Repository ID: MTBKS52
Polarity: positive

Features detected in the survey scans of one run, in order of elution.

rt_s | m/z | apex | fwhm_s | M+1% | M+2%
387 | 184.992 | 9.5e0 | 5 | - | -
387 | 155.006 | 2.9e1 | 4 | - | -
387 | 419.114 | 2.4e1 | 4 | - | -
387 | 729.225 | 2.2e1 | 4 | - | -
387 | 139.993 | 1.1e1 | 5 | - | -
388 | 182.991 | 2.7e1 | 9 | - | -
388 | 110.025 | 1.7e1 | 6 | - | -
388 | 142.964 | 1.1e1 | 7 | - | -
388 | 112.964 | 1.1e1 | 8 | - | -
388 | 303.881 | 9.1e0 | 3 | - | -
388 | 241.890 | 1.2e1 | 4 | - | -
389 | 100.517 | 8.7e0 | 6 | - | -
389 | 125.970 | 4.1e0 | 5 | - | -
389 | 143.963 | 1.2e1 | 16 | - | -
389 | 169.977 | 8.1e0 | 3 | - | -
390 | 100.012 | 5.1e0 | 4 | - | -
390 | 128.957 | 4.3e1 | 33 | - | -
390 | 140.997 | 5.0e0 | 6 | - | -
391 | 149.032 | 7.1e0 | 2 | - | -
392 | 186.965 | 2.7e1 | 3 | - | -
392 | 171.998 | 1.0e1 | 6 | - | -
392 | 199.991 | 4.1e0 | 4 | - | -
393 | 112.968 | 1.2e1 | 3 | - | -
393 | 126.966 | 5.1e0 | 4 | - | -
393 | 391.295 | 4.1e0 | 4 | - | -
394 | 185.992 | 1.7e1 | 8 | - | -
394 | 139.987 | 1.6e1 | 4 | - | -
395 | 182.992 | 2.9e1 | 5 | - | -
395 | 114.974 | 8.1e0 | 10 | - | -
396 | 158.009 | 1.3e1 | 3 | - | -
396 | 550.326 | 8.1e0 | 3 | - | -
396 | 107.070 | 4.1e0 | 5 | - | -
397 | 137.990 | 5.8e0 | 4 | - | -
397 | 568.336 | 5.1e0 | 2 | - | -
397 | 159.974 | 9.5e0 | 8 | - | -
397 | 113.022 | 7.1e0 | 4 | - | -
398 | 201.017 | 3.7e1 | 17 | - | -
399 | 130.972 | 4.3e1 | 34 | - | -
399 | 156.976 | 1.3e1 | 4 | - | -
399 | 275.895 | 6.1e0 | 4 | - | -
400 | 110.022 | 1.9e1 | 17 | - | -
400 | 145.939 | 1.4e1 | 5 | - | -
400 | 139.965 | 1.1e1 | 6 | - | -
400 | 117.940 | 7.1e0 | 6 | - | -
400 | 169.986 | 1.8e1 | 6 | - | -
401 | 155.009 | 4.1e1 | 5 | - | -
401 | 140.997 | 5.1e0 | 6 | - | -
402 | 241.896 | 1.5e1 | 3 | - | -
402 | 303.887 | 6.1e0 | 6 | - | -
402 | 112.020 | 2.8e1 | 22 | - | -
402 | 112.525 | 5.1e0 | 5 | - | -
403 | 142.969 | 1.0e1 | 6 | - | -
403 | 126.960 | 6.1e0 | 3 | - | -
403 | 186.966 | 3.2e1 | 4 | - | -
404 | 159.966 | 1.0e1 | 4 | - | -
404 | 171.158 | 5.1e0 | 3 | - | -
405 | 115.971 | 1.7e1 | 21 | - | -
405 | 102.099 | 1.8e1 | 6 | - | -
405 | 184.996 | 8.4e0 | 3 | - | -
406 | 117.961 | 7.0e0 | 4 | - | -
406 | 107.079 | 7.1e0 | 5 | - | -
407 | 113.023 | 7.1e0 | 4 | - | -
407 | 137.991 | 5.1e0 | 4 | - | -
408 | 110.024 | 2.4e1 | 6 | - | -
408 | 111.987 | 1.6e1 | 6 | - | -
408 | 139.992 | 1.5e1 | 4 | - | -
409 | 182.989 | 2.5e1 | 10 | - | -
409 | 171.999 | 1.2e1 | 3 | - | -
409 | 176.978 | 6.1e0 | 5 | - | -
409 | 146.991 | 5.1e0 | 4 | - | -
409 | 100.511 | 1.9e1 | 9 | - | -
409 | 111.525 | 1.2e1 | 4 | - | -
409 | 159.973 | 9.1e0 | 3 | - | -
411 | 112.519 | 6.1e0 | 5 | - | -
411 | 155.010 | 3.6e1 | 3 | - | -
411 | 102.096 | 3.0e1 | 39 | - | -
411 | 115.967 | 1.6e1 | 6 | - | -
411 | 142.968 | 1.1e1 | 4 | - | -
411 | 127.971 | 7.1e0 | 2 | - | -
411 | 391.297 | 6.1e0 | 9 | - | -
412 | 143.968 | 8.7e0 | 7 | - | -
412 | 139.994 | 1.4e1 | 2 | - | -
412 | 149.967 | 5.3e0 | 8 | - | -
412 | 171.152 | 5.1e0 | 3 | - | -
413 | 111.986 | 1.9e1 | 5 | - | -
413 | 171.999 | 9.1e0 | 5 | - | -
413 | 102.513 | 4.1e0 | 3 | - | -
415 | 100.509 | 1.6e1 | 3 | - | -
415 | 114.969 | 1.2e1 | 4 | - | -
416 | 110.021 | 2.5e1 | 5 | - | -
416 | 171.994 | 1.0e1 | 6 | - | -
417 | 182.993 | 2.9e1 | 11 | - | -
418 | 102.032 | 5.1e0 | 3 | - | -
419 | 125.987 | 4.1e0 | 3 | - | -
420 | 115.968 | 1.7e1 | 5 | - | -
420 | 497.144 | 1.6e1 | 5 | - | -
420 | 185.994 | 1.6e1 | 5 | - | -
420 | 142.975 | 1.3e1 | 5 | - | -
420 | 100.512 | 1.2e1 | 9 | - | -
420 | 112.518 | 8.2e0 | 5 | - | -
421 | 186.968 | 3.3e1 | 11 | - | -
421 | 139.993 | 1.5e1 | 3 | - | -
421 | 303.891 | 7.7e0 | 4 | - | -
421 | 171.991 | 6.9e0 | 4 | - | -
422 | 112.023 | 3.0e1 | 9 | - | -
422 | 599.319 | 1.4e1 | 4 | - | -
422 | 130.011 | 7.4e0 | 2 | - | -
422 | 241.887 | 9.8e0 | 5 | - | -
422 | 151.961 | 5.1e0 | 4 | - | -
423 | 201.014 | 2.5e1 | 13 | - | -
424 | 155.006 | 3.8e1 | 24 | - | -
424 | 114.970 | 6.1e0 | 5 | - | -
425 | 171.998 | 1.2e1 | 7 | - | -
425 | 149.959 | 8.1e0 | 5 | - | -
425 | 626.088 | 6.1e0 | 4 | - | -
425 | 102.034 | 5.1e0 | 4 | - | -
427 | 112.963 | 1.1e1 | 8 | - | -
427 | 100.015 | 6.1e0 | 5 | - | -
427 | 133.102 | 1.2e1 | 3 | - | -
427 | 114.974 | 7.1e0 | 4 | - | -
427 | 693.387 | 6.1e0 | 4 | - | -
427 | 265.223 | 6.1e0 | 5 | - | -
427 | 405.169 | 5.1e0 | 4 | - | -
427 | 199.029 | 4.1e0 | 6 | - | -
428 | 352.228 | 3.5e1 | 4 | - | -
428 | 257.199 | 2.4e1 | 3 | - | -
428 | 352.236 | 3.9e1 | 6 | - | -
428 | 385.164 | 3.7e1 | 5 | - | -
428 | 149.138 | 3.7e1 | 4 | - | -
428 | 171.108 | 6.1e0 | 4 | - | -
429 | 111.523 | 1.2e1 | 3 | - | -
429 | 158.012 | 9.1e0 | 4 | - | -
429 | 163.042 | 7.1e0 | 6 | - | -
429 | 307.097 | 2.2e1 | 8 | - | -
430 | 366.151 | 6.1e0 | 4 | - | -
430 | 156.987 | 6.1e0 | 4 | - | -
430 | 235.177 | 1.5e1 | 3 | - | -
430 | 196.143 | 9.5e0 | 4 | - | -
431 | 497.165 | 1.9e1 | 4 | - | -
431 | 115.968 | 1.6e1 | 6 | - | -
432 | 111.988 | 2.0e1 | 12 | - | -
433 | 351.222 | 3.2e1 | 2 | - | -
434 | 183.996 | 5.1e0 | 2 | - | -
435 | 110.021 | 2.2e1 | 9 | - | -
435 | 112.964 | 1.1e1 | 8 | - | -
435 | 171.999 | 1.0e1 | 4 | - | -
436 | 130.972 | 4.2e1 | 35 | - | -
436 | 186.965 | 2.9e1 | 4 | - | -
436 | 159.975 | 1.1e1 | 7 | - | -
437 | 100.512 | 1.5e1 | 11 | - | -
437 | 158.004 | 1.0e1 | 5 | - | -
438 | 130.970 | 3.4e1 | 8 | - | -
438 | 114.976 | 1.1e1 | 5 | - | -
439 | 112.961 | 1.1e1 | 5 | - | -
440 | 155.002 | 4.1e1 | 6 | - | -
440 | 125.970 | 5.1e0 | 4 | - | -
440 | 128.959 | 4.4e1 | 3 | - | -
441 | 115.970 | 1.6e1 | 12 | - | -
442 | 182.992 | 3.0e1 | 11 | - | -
442 | 102.093 | 2.2e1 | 8 | - | -
442 | 527.178 | 1.9e1 | 3 | - | -
442 | 158.008 | 1.1e1 | 9 | - | -
443 | 182.986 | 3.2e1 | 8 | - | -
444 | 186.965 | 4.2e1 | 6 | - | -
444 | 143.961 | 1.0e1 | 12 | - | -
444 | 137.974 | 5.1e0 | 6 | - | -
444 | 117.967 | 6.1e0 | 3 | - | -
445 | 110.023 | 2.7e1 | 11 | - | -
445 | 171.998 | 9.1e0 | 6 | - | -
445 | 184.989 | 9.1e0 | 2 | - | -
445 | 138.988 | 5.1e0 | 2 | - | -
445 | 201.015 | 2.9e1 | 11 | - | -
445 | 102.097 | 2.4e1 | 16 | - | -
446 | 112.522 | 9.1e0 | 12 | - | -
446 | 149.954 | 9.1e0 | 3 | - | -
446 | 111.526 | 9.0e0 | 4 | - | -
446 | 112.020 | 3.2e1 | 27 | - | -
446 | 113.017 | 6.1e0 | 5 | - | -
446 | 110.524 | 5.1e0 | 4 | - | -
447 | 111.985 | 1.6e1 | 3 | - | -
447 | 114.973 | 7.1e0 | 2 | - | -
449 | 130.972 | 4.2e1 | 13 | - | -
449 | 165.136 | 2.8e1 | 7 | - | -
450 | 123.116 | 5.9e0 | 6 | - | -
450 | 155.003 | 3.6e1 | 3 | - | -
450 | 140.001 | 1.4e1 | 4 | - | -
451 | 186.967 | 3.0e1 | 5 | - | -
451 | 185.995 | 1.8e1 | 2 | - | -
452 | 367.158 | 2.9e1 | 4 | - | -
452 | 158.003 | 1.0e1 | 3 | - | -
452 | 349.297 | 6.1e0 | 3 | - | -
453 | 159.123 | 4.3e1 | 5 | - | -
453 | 386.189 | 1.9e1 | 5 | - | -
453 | 388.186 | 1.0e1 | 5 | - | -
453 | 107.084 | 9.1e0 | 5 | - | -
453 | 196.152 | 2.7e1 | 4 | - | -
453 | 308.094 | 2.1e1 | 4 | - | -
453 | 683.487 | 1.9e1 | 3 | - | -
453 | 612.309 | 1.4e1 | 4 | - | -
453 | 115.967 | 1.4e1 | 4 | - | -
453 | 426.184 | 1.2e1 | 5 | - | -
453 | 390.184 | 5.1e0 | 3 | - | -
454 | 111.988 | 1.9e1 | 10 | - | -
454 | 115.973 | 1.5e1 | 11 | - | -
454 | 171.106 | 9.1e0 | 3 | - | -
454 | 177.131 | 3.1e1 | 8 | - | -
455 | 147.120 | 2.0e1 | 10 | - | -
455 | 100.512 | 1.3e1 | 9 | - | -
455 | 169.989 | 1.2e1 | 11 | - | -
455 | 148.128 | 5.1e0 | 4 | - | -
456 | 165.132 | 2.3e1 | 4 | - | -
456 | 112.017 | 2.4e1 | 6 | - | -
456 | 143.963 | 9.6e0 | 7 | - | -
457 | 363.310 | 7.1e0 | 4 | - | -
458 | 201.010 | 2.0e1 | 5 | - | -
458 | 167.150 | 1.5e1 | 7 | - | -
458 | 109.108 | 5.1e0 | 4 | - | -
459 | 271.094 | 3.5e1 | 3 | - | -
459 | 215.169 | 7.1e0 | 3 | - | -
459 | 180.156 | 3.3e1 | 4 | - | -
459 | 133.106 | 2.4e1 | 6 | - | -
459 | 296.236 | 1.9e1 | 5 | - | -
459 | 280.101 | 1.4e1 | 5 | - | -
459 | 177.127 | 1.2e1 | 4 | - | -
459 | 596.336 | 1.1e1 | 5 | - | -
459 | 111.524 | 1.1e1 | 5 | - | -
460 | 162.138 | 2.0e1 | 5 | - | -
460 | 237.147 | 1.9e1 | 3 | - | -
460 | 485.267 | 1.7e1 | 6 | - | -
460 | 121.106 | 9.1e0 | 8 | - | -
460 | 105.077 | 8.1e0 | 6 | - | -
460 | 307.094 | 3.3e1 | 4 | - | -
461 | 112.955 | 8.1e0 | 4 | - | -
461 | 112.524 | 5.1e0 | 5 | - | -
461 | 137.987 | 5.1e0 | 3 | - | -
462 | 112.022 | 2.6e1 | 8 | - | -
462 | 100.012 | 6.7e0 | 6 | - | -
462 | 158.009 | 1.1e1 | 4 | - | -
463 | 113.020 | 6.1e0 | 8 | - | -
464 | 126.964 | 9.1e0 | 4 | - | -
464 | 112.521 | 6.1e0 | 4 | - | -
464 | 117.939 | 4.1e0 | 3 | - | -
465 | 185.993 | 1.4e1 | 3 | - | -
465 | 145.979 | 4.9e0 | 3 | - | -
465 | 101.071 | 4.2e0 | 4 | - | -
465 | 186.967 | 3.1e1 | 7 | - | -
465 | 156.989 | 1.0e1 | 5 | - | -
466 | 155.006 | 3.4e1 | 8 | - | -
466 | 171.999 | 8.1e0 | 3 | - | -
466 | 133.109 | 6.1e0 | 4 | - | -
466 | 139.028 | 6.1e0 | 4 | - | -
466 | 328.119 | 4.1e0 | 5 | - | -
466 | 238.070 | 3.3e1 | 4 | - | -
466 | 309.099 | 9.1e0 | 3 | - | -
467 | 110.023 | 2.7e1 | 8 | - | -
467 | 142.967 | 1.4e1 | 4 | - | -
467 | 145.958 | 1.0e1 | 4 | - | -
469 | 185.990 | 1.7e1 | 8 | - | -
469 | 102.014 | 7.1e0 | 3 | - | -
469 | 117.963 | 6.1e0 | 5 | - | -
471 | 100.512 | 1.9e1 | 13 | - | -
471 | 146.984 | 6.1e0 | 5 | - | -
471 | 102.512 | 4.1e0 | 6 | - | -
471 | 201.016 | 3.2e1 | 26 | - | -
471 | 303.894 | 1.2e1 | 3 | - | -
472 | 130.970 | 3.9e1 | 5 | - | -
472 | 137.994 | 7.1e0 | 4 | - | -
472 | 130.018 | 7.1e0 | 6 | - | -
473 | 114.970 | 1.5e1 | 4 | - | -
473 | 158.005 | 1.4e1 | 8 | - | -
473 | 111.521 | 1.1e1 | 3 | - | -
473 | 112.522 | 6.1e0 | 5 | - | -
474 | 638.243 | 4.3e1 | 8 | 51 | -
474 | 529.281 | 7.1e0 | 5 | - | -
474 | 143.964 | 1.4e1 | 3 | - | -
474 | 145.944 | 9.6e0 | 3 | - | -
474 | 259.915 | 5.1e0 | 3 | - | -
475 | 547.311 | 5.1e0 | 4 | - | -
476 | 111.987 | 1.8e1 | 13 | - | -
477 | 182.991 | 2.9e1 | 4 | - | -
478 | 149.956 | 7.1e0 | 4 | - | -
479 | 186.965 | 3.4e1 | 7 | - | -
479 | 143.966 | 1.3e1 | 6 | - | -
479 | 102.017 | 5.8e0 | 8 | - | -
479 | 102.518 | 4.1e0 | 3 | - | -
480 | 115.970 | 1.8e1 | 14 | - | -
480 | 130.015 | 7.1e0 | 7 | - | -
480 | 679.271 | 7.1e0 | 5 | - | -
480 | 121.133 | 5.1e0 | 4 | - | -
481 | 111.521 | 9.1e0 | 3 | - | -
482 | 102.095 | 2.4e1 | 16 | - | -
482 | 142.966 | 1.3e1 | 6 | - | -
482 | 311.139 | 4.1e0 | 5 | - | -
483 | 143.972 | 1.5e1 | 4 | - | -
483 | 107.081 | 4.1e0 | 4 | - | -
483 | 301.267 | 2.1e1 | 6 | - | -
483 | 337.305 | 5.1e0 | 4 | - | -
484 | 100.513 | 1.6e1 | 20 | - | -
484 | 100.012 | 6.1e0 | 9 | - | -
484 | 149.026 | 8.1e0 | 3 | - | -
484 | 126.960 | 6.1e0 | 4 | - | -
484 | 110.526 | 5.1e0 | 4 | - | -
484 | 114.971 | 5.1e0 | 6 | - | -
484 | 640.242 | 4.1e0 | 4 | - | -
485 | 127.977 | 5.6e0 | 7 | - | -
485 | 155.004 | 4.1e1 | 10 | - | -
485 | 163.991 | 5.1e0 | 6 | - | -
486 | 159.975 | 1.0e1 | 7 | - | -
486 | 112.519 | 7.1e0 | 14 | - | -
487 | 169.981 | 1.4e1 | 3 | - | -
488 | 102.097 | 2.5e1 | 6 | - | -
489 | 171.997 | 1.0e1 | 5 | - | -
489 | 165.992 | 9.1e0 | 5 | - | -
490 | 112.964 | 1.5e1 | 6 | - | -
490 | 102.039 | 6.4e0 | 5 | - | -
490 | 313.919 | 5.1e0 | 4 | - | -
491 | 156.974 | 1.0e1 | 4 | - | -
491 | 142.971 | 1.3e1 | 7 | - | -
491 | 100.017 | 6.1e0 | 7 | - | -
491 | 243.891 | 5.1e0 | 6 | - | -
492 | 143.959 | 1.1e1 | 4 | - | -
492 | 137.996 | 7.1e0 | 4 | - | -
492 | 169.980 | 1.0e1 | 5 | - | -
493 | 128.957 | 4.0e1 | 13 | - | -
493 | 130.970 | 4.3e1 | 18 | - | -
493 | 111.524 | 1.6e1 | 7 | - | -
493 | 117.961 | 8.1e0 | 3 | - | -
493 | 149.028 | 7.1e0 | 7 | - | -
493 | 129.954 | 5.1e0 | 6 | - | -
494 | 155.003 | 3.5e1 | 10 | - | -
494 | 228.205 | 2.2e1 | 8 | - | -
494 | 115.971 | 1.6e1 | 3 | - | -
494 | 165.998 | 6.7e0 | 4 | - | -
495 | 201.014 | 2.8e1 | 9 | - | -
496 | 110.518 | 5.1e0 | 4 | - | -
496 | 449.258 | 8.1e0 | 4 | - | -
497 | 100.511 | 1.8e1 | 5 | - | -
497 | 113.026 | 5.1e0 | 3 | - | -
497 | 182.988 | 3.5e1 | 5 | - | -
499 | 183.995 | 6.1e0 | 5 | - | -
499 | 138.987 | 4.1e0 | 6 | - | -
499 | 114.969 | 1.1e1 | 2 | - | -
500 | 145.979 | 5.1e0 | 4 | - | -
500 | 250.184 | 5.1e0 | 5 | - | -
500 | 155.996 | 8.1e0 | 5 | - | -
501 | 155.007 | 2.5e1 | 3 | - | -
501 | 102.018 | 7.1e0 | 4 | - | -
501 | 185.993 | 2.1e1 | 5 | - | -
502 | 186.963 | 3.2e1 | 3 | - | -
502 | 111.987 | 2.8e1 | 5 | - | -
502 | 102.094 | 1.5e1 | 3 | - | -
502 | 142.963 | 8.1e0 | 3 | - | -
502 | 171.996 | 1.0e1 | 2 | - | -
502 | 110.521 | 5.1e0 | 6 | - | -
503 | 241.896 | 1.4e1 | 5 | - | -
503 | 109.106 | 4.1e0 | 6 | - | -
503 | 155.003 | 4.1e1 | 6 | - | -
503 | 127.981 | 5.1e0 | 3 | - | -
504 | 112.965 | 1.3e1 | 8 | - | -
504 | 113.023 | 7.1e0 | 5 | - | -
504 | 228.201 | 1.2e1 | 4 | - | -
504 | 130.019 | 5.1e0 | 4 | - | -
505 | 102.098 | 2.5e1 | 5 | - | -
505 | 114.974 | 6.7e0 | 6 | - | -
506 | 111.523 | 1.5e1 | 13 | - | -
506 | 156.965 | 1.0e1 | 4 | - | -
506 | 107.074 | 6.1e0 | 5 | - | -
507 | 201.016 | 2.9e1 | 7 | - | -
507 | 303.892 | 1.2e1 | 3 | - | -
507 | 128.957 | 4.3e1 | 14 | - | -
508 | 145.937 | 1.3e1 | 2 | - | -
508 | 130.970 | 4.1e1 | 8 | - | -
509 | 185.990 | 1.7e1 | 3 | - | -
509 | 158.008 | 1.4e1 | 9 | - | -
509 | 184.992 | 1.5e1 | 3 | - | -
509 | 241.895 | 1.4e1 | 4 | - | -
511 | 110.023 | 2.5e1 | 32 | - | -
511 | 111.988 | 2.1e1 | 6 | - | -
512 | 182.995 | 2.4e1 | 4 | - | -
512 | 143.964 | 1.8e1 | 9 | - | -
512 | 131.973 | 6.1e0 | 6 | - | -
512 | 102.094 | 1.9e1 | 3 | - | -
512 | 139.007 | 4.1e0 | 3 | - | -
513 | 139.997 | 2.1e1 | 7 | - | -
513 | 137.984 | 6.1e0 | 4 | - | -
513 | 115.969 | 1.8e1 | 12 | - | -
513 | 169.989 | 1.2e1 | 3 | - | -
514 | 137.989 | 9.8e0 | 4 | - | -
514 | 114.978 | 8.1e0 | 5 | - | -
514 | 467.293 | 7.1e0 | 4 | - | -
515 | 182.992 | 3.0e1 | 3 | - | -
515 | 124.967 | 4.1e0 | 4 | - | -
516 | 149.960 | 5.6e0 | 9 | - | -
518 | 115.972 | 1.9e1 | 9 | - | -
518 | 102.510 | 4.1e0 | 7 | - | -
518 | 117.943 | 5.1e0 | 5 | - | -
518 | 184.004 | 5.1e0 | 4 | - | -
519 | 339.311 | 4.1e0 | 5 | - | -
519 | 110.023 | 3.2e1 | 17 | - | -
519 | 102.094 | 2.2e1 | 3 | - | -
